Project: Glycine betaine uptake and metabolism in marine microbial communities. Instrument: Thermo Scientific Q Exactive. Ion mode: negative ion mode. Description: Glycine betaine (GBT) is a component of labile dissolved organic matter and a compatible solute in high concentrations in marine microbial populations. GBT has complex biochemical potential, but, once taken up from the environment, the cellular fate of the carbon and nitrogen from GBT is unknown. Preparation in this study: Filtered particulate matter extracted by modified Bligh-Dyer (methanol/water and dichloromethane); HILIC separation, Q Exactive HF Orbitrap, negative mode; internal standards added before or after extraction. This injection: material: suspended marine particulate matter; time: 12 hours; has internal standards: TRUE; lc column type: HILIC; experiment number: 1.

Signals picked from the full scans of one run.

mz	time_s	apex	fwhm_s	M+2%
222.970	49	1.1e5	6	-
90.008	50	6.0e5	6	-
61.017	50	5.1e5	8	-
195.905	51	1.4e5	21	-
96.976	51	1.1e5	10	-
61.998	52	2.6e5	12	-
227.912	52	2.4e5	7	-
92.049	52	1.8e5	70	-
162.959	52	1.7e5	64	-
228.089	52	1.1e5	7	-
243.100	52	1.0e5	8	-
123.901	54	9.4e4	7	-
214.080	55	2.9e5	15	-
61.005	55	2.2e5	16	-
79.029	55	1.8e5	11	-
61.036	56	3.7e5	48	-
325.184	57	1.8e5	18	-
80.010	57	1.6e5	27	-
61.010	57	1.3e5	9	-
102.055	57	1.2e5	24	-
134.035	58	6.9e5	9	-
65.997	58	6.6e5	14	-
124.050	58	6.3e5	12	-
134.071	58	4.1e5	9	-
114.018	58	3.6e5	6	-
94.003	58	1.9e5	9	-
227.909	58	1.9e5	7	-
164.082	58	1.8e5	14	-
61.002	59	6.3e5	8	-
110.043	59	1.3e5	7	-
128.034	59	1.1e5	10	-
154.086	60	1.5e5	79	-
68.013	61	9.5e5	11	-
82.029	61	8.9e5	8	-
111.055	61	6.9e5	8	-
113.034	61	1.3e5	11	-
141.000	61	1.2e5	24	-
188.939	61	1.1e5	12	-
99.019	62	4.9e5	10	-
74.023	62	2.2e5	15	-
125.034	62	2.0e5	9	-
111.019	62	1.9e5	32	-
123.055	63	7.7e5	10	-
175.062	63	4.4e5	7	-
227.902	63	2.2e5	22	-
165.077	63	1.7e5	16	-
87.019	63	1.4e5	7	-
133.059	63	1.3e5	15	-
96.969	64	1.5e5	14	-
243.100	64	1.2e5	12	-
61.027	65	3.1e5	18	-
61.016	67	8.1e5	5	-
72.992	68	1.5e5	30	-
90.008	69	9.0e5	6	-
134.035	69	7.9e5	4	-
89.013	69	5.3e5	7	-
93.008	69	5.3e5	10	-
146.071	69	5.1e5	4	-
119.060	69	3.9e5	10	-
183.067	69	3.6e5	13	-
225.089	69	3.1e5	7	-
156.056	69	3.1e5	16	-
173.046	69	3.0e5	20	-
185.082	69	2.9e5	25	-
133.040	69	2.7e5	10	-
174.066	69	2.3e5	10	-
119.024	69	2.2e5	8	-
227.105	69	1.6e5	9	-
61.998	70	2.3e5	5	-
115.039	70	9.8e4	6	-
227.898	71	2.2e5	7	-
157.011	71	1.4e5	10	-
188.939	72	1.5e5	5	-
163.062	73	1.0e6	7	-
159.067	73	9.4e5	7	-
68.013	73	8.8e5	4	-
186.078	73	8.7e5	4	-
147.067	73	8.6e5	4	-
150.066	73	8.0e5	4	-
111.055	73	7.8e5	4	-
82.029	73	7.6e5	4	-
177.077	73	6.0e5	8	-
135.066	73	5.7e5	8	-
107.024	73	5.1e5	5	-
144.056	73	4.9e5	7	-
173.082	73	4.8e5	4	-
65.997	73	4.3e5	8	-
161.082	73	3.9e5	6	-
190.073	73	3.7e5	8	-
97.040	73	3.5e5	5	-
184.062	73	3.2e5	12	-
167.057	73	1.6e5	6	-
113.034	73	1.0e5	13	-
61.027	75	3.2e5	16	-
128.009	75	8.7e4	6	-
239.140	76	1.5e5	34	-
80.010	76	1.4e5	14	-
61.016	77	8.3e5	7	-
61.004	77	3.2e5	20	-
60.979	77	2.1e5	21	-
560.875	77	1.7e5	12	-
131.035	77	7.3e5	7	-
133.051	77	6.4e5	5	-
82.029	77	6.3e5	6	-
122.035	77	5.9e5	5	-
108.019	77	2.7e5	4	-
325.184	77	1.4e5	17	-
61.010	78	1.4e5	8	-
138.019	78	1.3e5	13	-
100.003	79	1.1e5	19	-
72.992	79	1.1e5	6	-
61.036	80	3.3e5	12	-
96.008	80	1.1e5	7	-
115.039	82	1.1e5	18	-
60.957	83	2.9e5	7	-
195.905	84	1.0e5	6	-
61.002	85	6.5e5	7	-
101.034	86	7.6e4	8	-
120.055	88	6.8e5	7	-
60.957	88	3.0e5	29	-
227.894	88	2.4e5	20	-
102.055	88	1.9e5	32	-
133.040	88	1.2e5	5	-
61.027	89	3.1e5	15	-
560.875	89	2.0e5	26	-
96.969	90	1.6e5	8	-
92.024	91	9.0e5	4	-
121.051	91	6.8e5	11	-
133.051	91	6.5e5	9	-
186.078	91	5.0e5	8	-
213.089	91	2.2e5	6	-
190.073	91	1.9e5	5	-
165.077	91	1.6e5	8	-
95.979	92	1.8e5	85	-
60.973	92	1.6e5	18	-
227.889	94	2.0e5	14	-
61.005	95	2.8e5	20	-
60.978	95	2.3e5	21	-
141.000	95	1.4e5	29	-
157.011	95	1.2e5	9	-
208.061	95	1.1e5	7	-
80.010	96	1.7e5	38	-
161.046	97	2.5e5	7	-
96.008	97	1.6e5	11	-
146.035	97	1.5e5	18	-
336.327	97	1.4e5	16	-
177.077	98	4.4e5	18	-
61.037	98	1.6e5	12	-
61.002	99	7.3e5	5	-
160.062	99	2.0e5	14	-
137.939	99	1.9e5	42	-
317.139	100	7.8e5	7	-
61.017	101	7.2e5	7	-
265.148	101	5.5e5	7	-
311.169	101	2.4e5	11	-
325.184	102	1.9e5	18	-
144.964	102	1.8e5	4	-
184.983	102	1.4e5	4	-
84.027	102	1.1e5	12	-
273.186	105	3.7e5	5	-
239.129	105	1.9e5	4	-
241.144	106	3.1e5	7	-
68.013	107	8.5e5	8	-
277.145	107	6.9e5	7	-
371.077	107	2.7e5	8	-
197.154	107	1.7e5	13	-
94.029	107	1.3e5	27	-
171.067	108	1.0e6	7	-
247.170	108	9.5e5	7	-
66.008	108	9.5e5	5	-
136.050	108	8.5e5	9	-
61.114	108	8.2e5	37	-
148.051	108	8.2e5	7	-
163.062	108	8.1e5	9	-
133.051	108	8.0e5	7	-
76.987	108	7.8e5	5	-
123.055	108	7.7e5	8	-
147.067	108	7.4e5	7	-
159.067	108	7.4e5	8	-
134.035	108	7.4e5	8	-
186.078	108	7.3e5	9	-
111.055	108	7.1e5	6	-
60.869	108	7.1e5	21	-
99.019	108	7.0e5	6	-
150.066	108	6.5e5	9	-
122.035	108	6.4e5	6	-
110.035	108	6.4e5	7	-
90.008	108	6.2e5	6	-
65.997	108	5.7e5	7	-
69.008	108	4.9e5	8	-
93.008	108	4.8e5	7	-
135.066	108	4.7e5	4	-
138.066	108	4.6e5	7	-
162.066	108	4.6e5	6	-
215.165	108	4.1e5	10	-
146.071	108	4.0e5	8	-
108.019	108	3.7e5	7	-
74.023	108	3.5e5	10	-
121.040	108	3.4e5	6	-
76.003	108	3.0e5	7	-
